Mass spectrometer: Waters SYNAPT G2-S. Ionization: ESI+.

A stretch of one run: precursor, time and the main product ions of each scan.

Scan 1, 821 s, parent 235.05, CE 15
138.95;1000
139.95;312
156.96;265
135.01;225
172.97;182
188.99;134
154.98;102
86.85;87
178.45;79
87.02;75
194.97;71
188.06;59
235.06;59

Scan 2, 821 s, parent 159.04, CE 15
159.04;1000
130.04;360
129.04;297
113.00;289
111.03;264
101.00;223
62.99;194
63.08;182
79.05;132
97.01;132
103.02;132
117.00;132
87.03;124

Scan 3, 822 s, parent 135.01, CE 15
78.99;1000
107.02;971
105.00;428

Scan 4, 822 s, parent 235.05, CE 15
138.95;1000
156.96;750
122.95;473
78.98;240
138.95;224
157.29;209
180.55;203
146.95;191
131.08;172
159.05;172
131.01;154
194.98;148
221.14;141
139.95;140

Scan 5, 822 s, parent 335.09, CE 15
138.95;1000
219.01;887
122.95;510
246.15;348
244.11;330
156.96;301
261.05;299
226.30;286
141.81;271
201.00;244
162.98;226
213.84;220
171.00;199
182.24;199

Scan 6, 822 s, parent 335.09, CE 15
138.95;1000
156.96;523
122.95;465
159.04;398
261.05;385
194.97;354
201.00;326
162.98;315
278.94;265
140.96;238
177.00;214
173.07;203
262.06;201
105.93;198

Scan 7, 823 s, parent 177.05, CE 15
159.04;1000
117.00;462
160.04;431
135.01;377
118.34;277
52.36;235
88.79;212
115.02;204
59.63;196
97.01;196
139.28;158
86.21;146
106.34;146
147.74;146

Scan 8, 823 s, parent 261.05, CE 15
138.95;1000
82.02;868
106.96;833
104.71;685
245.11;685
123.08;629
196.34;500
74.10;481
112.19;481
78.98;476
175.30;426
207.78;426
244.12;426
251.02;426

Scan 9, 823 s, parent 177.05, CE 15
78.99;1000
159.05;697
117.00;478
135.01;419
103.02;370
79.99;321
87.95;309
105.02;279
79.13;273
61.01;206
62.99;200
86.99;193
134.02;188
101.01;170

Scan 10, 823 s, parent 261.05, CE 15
230.10;1000
207.02;708
173.97;610
134.00;537
190.98;537
176.97;512
135.01;439
146.95;415
102.98;366
115.48;366
122.95;366
227.09;366
235.05;366
138.94;342

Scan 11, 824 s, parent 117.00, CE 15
77.45;1000
96.26;563
62.99;534
98.44;466
74.56;437
55.04;378
67.77;369
98.63;319
58.77;311
107.61;300
57.83;272
92.15;272
59.34;252
112.99;194

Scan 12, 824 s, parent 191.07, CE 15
174.12;1000
113.00;909
117.00;896
129.04;575
78.99;540
133.03;540
96.99;506
159.04;464
107.01;356
159.04;353
89.00;345
141.03;333
94.47;322
177.05;322

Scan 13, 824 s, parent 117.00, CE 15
96.78;1000
60.84;526
61.69;395

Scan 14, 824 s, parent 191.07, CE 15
181.03;1000
135.01;687
177.06;626
159.04;545
131.01;536
129.04;323
158.95;313
114.01;302
119.00;301
158.03;283
103.02;263
59.99;202
117.00;202
103.00;192

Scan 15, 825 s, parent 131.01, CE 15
50.56;1000
92.22;580
53.08;560
127.06;470
71.70;400
53.84;370
115.94;350
62.56;320
74.96;307
114.19;299
77.97;290
84.11;289
51.97;270
117.69;250

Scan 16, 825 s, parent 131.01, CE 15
78.98;1000
69.78;594

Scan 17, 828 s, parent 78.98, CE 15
63.59;1000
70.68;830
59.97;638
63.49;532
67.53;532
56.77;468
73.52;447
70.06;383
71.03;319

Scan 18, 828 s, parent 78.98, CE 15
74.10;1000

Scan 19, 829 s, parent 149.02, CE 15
93.78;1000
81.53;724
98.85;684
105.87;579
86.03;513
101.64;408
56.16;355
134.92;355
100.85;337
78.98;329
87.35;316
94.95;303
121.22;303
108.16;276

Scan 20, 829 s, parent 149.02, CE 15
121.03;1000
54.06;708
60.71;521
104.24;479
62.99;458
78.99;405
132.99;396

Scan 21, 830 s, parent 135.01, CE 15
110.61;1000
94.68;338
122.10;308
76.05;284
116.75;279
100.50;230

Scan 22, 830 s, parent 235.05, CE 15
138.95;1000
128.74;720
194.97;624
136.08;452
78.98;446
156.96;441
139.95;419
183.63;312
78.99;274
142.58;269
190.98;237
90.95;226
158.96;204
218.12;183

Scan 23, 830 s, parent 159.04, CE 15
78.98;1000
99.03;927
119.00;545
113.00;491
89.00;484
117.00;471
117.00;370
87.02;364
97.01;358
105.00;340
85.01;327
81.07;309
131.01;273
81.04;255

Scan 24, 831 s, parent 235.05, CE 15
138.95;1000
164.96;453
219.01;391
197.10;273
120.94;249
119.01;203
136.93;203
122.96;199
174.97;172
156.95;156
230.32;156
78.99;148
97.08;133
194.97;133

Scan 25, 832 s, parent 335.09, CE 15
138.95;1000
219.01;786
156.96;413
162.98;326
121.93;284
261.05;281
194.97;272
159.04;259
172.47;249
190.98;238
318.63;236
279.59;233
223.39;203
65.06;166

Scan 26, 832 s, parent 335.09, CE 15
138.95;1000
261.05;323
122.96;276
219.01;250
201.00;174
190.98;155
216.99;135
294.94;129
177.00;116
182.35;115
120.94;98
148.67;98
146.95;93
279.27;87

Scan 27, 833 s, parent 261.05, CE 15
138.95;1000
124.10;665
119.01;647
181.00;647
174.28;608
219.00;608
230.09;608
231.10;588
174.99;549
178.06;549
162.95;507
200.78;490
146.73;451
146.99;451

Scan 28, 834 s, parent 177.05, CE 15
159.04;1000
129.03;891
135.01;292
85.01;252
101.01;231
135.32;211
115.02;197
170.53;197
104.02;190
141.04;184
62.99;170
69.37;170
131.01;170
56.69;156

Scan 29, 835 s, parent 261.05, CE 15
78.98;1000
124.95;637
93.10;553
178.28;426
146.97;404

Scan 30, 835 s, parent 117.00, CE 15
72.39;1000
111.63;598
78.39;578
95.07;380
59.58;299
111.36;298
57.08;255
79.48;196
98.65;175

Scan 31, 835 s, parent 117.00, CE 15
108.89;1000

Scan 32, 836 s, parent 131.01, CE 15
68.69;1000
94.65;818
89.32;743
88.35;724
64.40;638
123.24;534
88.17;419
101.69;391
128.57;391
109.52;362
82.34;352
108.82;343
59.32;332
81.12;332

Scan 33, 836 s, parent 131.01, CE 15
115.91;1000
126.13;314
131.02;291
119.33;244
60.86;174
116.00;163

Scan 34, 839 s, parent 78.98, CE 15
72.31;1000
59.00;839
73.42;765
61.66;406
64.54;321
64.16;284
61.44;198
67.81;184
52.69;173
54.84;173

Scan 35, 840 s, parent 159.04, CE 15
56.78;1000
64.36;847
144.22;827
51.97;806
152.05;775
124.32;755
115.02;562
145.78;541
87.72;521
100.87;521
135.81;510
105.00;490
143.84;470
101.00;439

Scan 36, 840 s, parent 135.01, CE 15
79.98;1000
129.59;951
107.01;480
116.71;463
78.98;366

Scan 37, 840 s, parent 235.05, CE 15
164.97;1000
138.94;839
138.99;839
180.58;823
156.96;774
78.98;709
123.79;613
171.61;468
217.07;452
191.06;436
182.99;290
220.00;290
91.75;258
159.04;242

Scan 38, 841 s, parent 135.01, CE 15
105.00;1000
117.00;441

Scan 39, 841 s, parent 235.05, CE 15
138.95;1000
139.95;776
138.95;763
235.05;565
160.62;487
172.96;434
164.96;408
140.94;342
147.05;329
159.04;329
230.10;329
99.01;316
140.42;316
204.07;302

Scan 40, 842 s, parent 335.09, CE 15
138.95;1000
219.01;650
156.96;411
164.96;293
162.98;274
286.23;270
261.06;254
158.96;226
201.00;192
122.96;169
96.52;164
159.04;164
220.91;159
92.03;145

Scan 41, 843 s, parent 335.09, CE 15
138.95;1000
219.01;360
201.00;354
156.96;330
164.97;319
180.99;236
146.95;232
177.00;226
81.07;202
261.06;193
122.96;179
190.98;179
162.98;166
159.04;141

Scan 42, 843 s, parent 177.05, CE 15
57.93;1000
104.03;1000
67.80;919
105.14;770
86.24;747
69.12;724
119.47;678
65.60;621
124.99;563
117.00;552
137.73;529
78.98;483
159.04;483
74.22;437

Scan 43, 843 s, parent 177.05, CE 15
159.04;1000
78.98;645
131.01;381
136.01;347
101.00;320
119.01;299
103.02;299
105.00;286
146.37;238
118.00;231
137.01;224
57.07;190
102.00;170
96.78;163

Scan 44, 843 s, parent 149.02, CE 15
113.05;1000
67.58;652
57.15;630
131.38;620
119.73;554
110.14;511
95.18;446
112.97;391
140.86;380
87.26;337
130.63;335
78.30;304
82.99;272
102.61;272

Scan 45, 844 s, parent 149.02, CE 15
135.01;1000
115.91;846
149.03;436
107.01;265
120.10;248
78.99;205
120.01;194
109.05;154

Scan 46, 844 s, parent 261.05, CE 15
243.67;1000
226.63;823
164.97;595
257.18;582
247.06;570
181.53;557
188.01;557
198.74;557
207.02;519
138.82;506
143.97;506
181.51;506
227.45;494
109.76;481

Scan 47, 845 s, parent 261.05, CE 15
161.43;1000
177.05;942
162.99;692
242.89;673
108.00;654
219.01;634
143.75;615
129.34;596
83.06;558
57.21;519
161.65;500
235.05;500
59.55;481
209.07;481

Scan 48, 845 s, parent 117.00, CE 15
69.72;1000
61.38;934
113.01;784
55.35;617
109.32;500
100.35;446
111.83;417
102.27;400
54.09;383
65.56;367
86.90;350
55.12;317
114.93;300
96.83;295

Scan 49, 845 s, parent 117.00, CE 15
108.68;1000
111.86;724
98.44;552

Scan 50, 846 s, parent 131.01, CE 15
55.98;1000
110.72;984
62.22;936
93.00;839
54.71;758
57.22;709
84.29;693
125.95;645
75.43;613
120.58;564
98.72;532
67.66;531
77.60;516
112.70;484

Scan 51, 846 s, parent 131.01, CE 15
50.77;1000
126.18;979
90.30;705
70.59;626
62.99;548

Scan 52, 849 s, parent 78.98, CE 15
78.65;1000
56.85;389
66.56;311
51.94;222
74.41;222
73.28;220
72.76;211
59.93;178
53.76;167
61.49;167

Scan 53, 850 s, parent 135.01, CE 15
135.01;1000
78.98;864
58.31;727

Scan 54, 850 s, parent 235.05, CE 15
138.95;1000
110.68;474
156.96;411
148.00;307
65.36;281
195.97;263
140.96;254
164.96;237
140.97;228
78.99;227
176.96;219
235.06;219
73.03;202
122.95;193

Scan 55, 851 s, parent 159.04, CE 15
159.05;1000
97.00;587
117.00;420
129.04;273
103.02;238
127.01;223
101.16;203
118.00;203
146.28;196
113.00;182
134.86;154
82.72;119
89.00;112
128.97;105

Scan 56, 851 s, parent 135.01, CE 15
135.17;1000
105.00;760
109.40;560

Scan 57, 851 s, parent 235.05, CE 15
138.95;1000
166.94;338
78.99;330
156.97;330
195.97;307
113.01;296
112.00;291
157.96;278
113.00;228
188.99;218
120.94;203
139.95;203
201.00;165
122.95;135

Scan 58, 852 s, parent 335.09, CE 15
138.95;1000
219.01;893
122.95;610
261.05;604
156.96;398
78.98;374
164.96;347
113.95;327
136.97;326
110.99;323
148.97;320
189.60;307
178.98;299
259.01;275

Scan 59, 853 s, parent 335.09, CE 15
138.95;1000
164.96;394
219.01;389
190.98;347
156.96;344
162.98;329
122.95;317
136.15;274
261.06;258
251.00;244
194.97;229
178.43;217
220.91;167
320.16;157

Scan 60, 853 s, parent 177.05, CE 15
159.04;1000
152.17;535
141.03;507
133.03;486
62.99;458
117.00;394
78.98;373
117.00;345
105.00;317
129.04;282
177.05;282
85.01;275
113.01;268
79.98;253

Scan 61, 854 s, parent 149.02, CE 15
117.08;1000
105.55;940
93.93;911
86.31;866
89.70;791
129.37;776
65.23;761
86.95;731
56.45;716
137.89;687
80.17;642
110.04;612
102.98;610
137.00;567

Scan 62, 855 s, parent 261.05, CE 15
77.56;1000
61.57;935
161.95;857
52.96;753
122.07;753
231.10;740
54.27;662
107.09;610
73.71;545
104.12;545
66.85;544
51.72;532
61.44;519
199.08;493

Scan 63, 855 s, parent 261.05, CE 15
218.09;1000
59.16;976
174.98;929
122.95;786
143.08;690
105.94;667
226.99;667
100.34;643
72.48;571
155.19;571
187.98;476
219.01;452
138.95;440
212.18;428

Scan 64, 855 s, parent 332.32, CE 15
240.26;1000
138.95;963
332.32;925
122.95;300
91.05;284
261.06;225
261.05;204
219.01;204
162.98;192
201.00;176
297.58;170
156.96;166
219.56;166
221.99;151

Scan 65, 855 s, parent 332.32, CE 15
332.32;1000
138.95;652
261.05;620
122.95;297
190.98;286
165.26;284
240.26;279
219.01;270
202.98;265
162.98;249
81.07;246
241.26;245
139.95;201
262.05;186

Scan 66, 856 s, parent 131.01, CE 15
92.00;1000
53.26;813
100.36;712
119.30;695
126.68;695
85.86;678
56.28;661
107.06;575
96.89;508
73.89;424
96.73;407
60.67;390
59.70;388
52.28;373

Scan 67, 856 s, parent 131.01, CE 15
95.80;1000
55.67;460
75.45;460
51.45;431

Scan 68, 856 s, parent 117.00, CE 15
80.65;1000
55.81;678
63.55;566
107.30;411
58.86;409
83.99;389
112.83;364
106.54;332
80.01;311
62.59;256
62.99;256
63.25;256
50.60;244
100.20;233

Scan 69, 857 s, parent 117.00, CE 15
117.00;1000
79.27;444

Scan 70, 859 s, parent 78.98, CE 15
53.51;1000
67.25;875
54.73;675
57.32;625
61.76;475
70.06;475

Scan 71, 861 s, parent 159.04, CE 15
131.01;1000
62.99;766
116.03;766
55.28;649
89.01;596
122.39;575
125.44;532
87.03;458
122.25;458
148.19;447
62.26;404
64.53;394
126.11;383
122.98;340

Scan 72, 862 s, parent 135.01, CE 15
70.83;1000

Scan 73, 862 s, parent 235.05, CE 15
138.95;1000
230.10;344
118.03;317
177.06;285
120.94;280
161.39;263
166.96;242
146.67;215
122.96;178
89.29;167
113.01;167
193.79;129
235.41;118
231.11;113

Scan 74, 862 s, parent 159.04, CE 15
117.00;1000
129.03;202
108.41;174
85.01;150
118.01;146
159.05;121
78.99;117
113.00;100
61.94;89
78.57;89
62.99;81
89.00;77
141.04;73
87.03;61

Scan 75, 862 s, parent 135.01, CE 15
78.98;1000
106.63;818
135.01;636

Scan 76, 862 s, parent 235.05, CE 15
156.96;1000
159.04;657
219.01;370
133.37;333
194.97;324
182.99;306
140.94;287
166.94;269
174.95;269
138.95;235
79.98;231
214.08;222
138.95;195
230.10;185

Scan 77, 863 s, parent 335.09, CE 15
138.95;1000
261.05;845
122.95;728
164.96;478
244.11;374
162.99;359
219.01;325
212.64;278
262.05;251
160.90;237
201.00;237
133.41;226
64.44;210
109.93;210

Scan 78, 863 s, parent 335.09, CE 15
138.95;1000
159.04;710
261.05;699
138.95;653
122.95;456
164.96;428
162.98;380
156.96;338
140.95;324
221.01;313
136.97;303
178.98;249
220.99;235
190.98;233

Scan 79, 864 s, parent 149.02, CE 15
85.48;1000
104.09;889
69.58;711
80.01;700
83.77;700
81.10;678
110.36;678
103.47;567
90.64;544
64.94;522
68.61;433
87.90;389
88.83;389
122.85;389

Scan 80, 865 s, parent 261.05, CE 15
122.96;1000
77.17;808
104.83;611
177.05;604
259.39;527
58.73;427
192.95;365
63.40;344
159.54;330
242.36;316
260.90;316
199.98;309
109.07;295
229.29;295

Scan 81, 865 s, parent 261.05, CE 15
113.11;1000
170.51;529
227.08;518
172.13;482
108.15;471
153.12;471
86.72;424
78.99;422
235.05;353
164.96;259
229.38;259
159.04;224
121.27;188
213.07;188

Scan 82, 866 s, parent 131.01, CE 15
90.41;1000
54.38;743
120.48;648
98.68;554
96.71;527
86.99;514
70.14;473
117.23;473
78.53;419
60.66;402
67.59;351
117.35;348
87.19;332
54.51;323

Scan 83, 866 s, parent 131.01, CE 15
127.13;1000

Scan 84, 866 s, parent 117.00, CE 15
53.65;1000
62.04;720
59.15;560
52.68;430
57.10;326
79.92;264
115.38;240
110.94;232
68.79;208
65.51;205
66.57;188
65.00;180
84.31;168
89.00;168

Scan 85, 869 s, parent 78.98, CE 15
61.90;1000
52.76;852
58.95;661
72.69;625
69.78;482
75.87;447
68.14;392
73.04;268

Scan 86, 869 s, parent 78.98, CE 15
71.86;1000
56.51;828
69.34;679

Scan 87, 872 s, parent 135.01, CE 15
75.67;1000
79.62;664
78.99;473

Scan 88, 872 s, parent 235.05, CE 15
138.95;1000
139.95;186
156.96;174
194.97;171
230.10;150
163.09;102
219.01;89
116.02;82
147.95;78
200.99;78
148.97;72
212.45;65
191.07;61
156.96;55

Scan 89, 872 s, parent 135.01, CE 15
77.13;1000
77.05;485

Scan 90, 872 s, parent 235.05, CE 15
138.95;1000
156.96;280
235.05;209
174.98;192
79.16;176
158.95;170
196.96;170
172.97;148
198.91;125
97.01;124
125.06;121
207.18;115
180.06;114
170.73;110

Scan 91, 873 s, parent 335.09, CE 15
138.95;1000
261.05;363
219.01;348
162.98;334
159.04;328
164.96;311
82.74;238
122.95;220
113.47;180
181.98;173
82.82;168
267.94;152
139.95;150
298.01;150
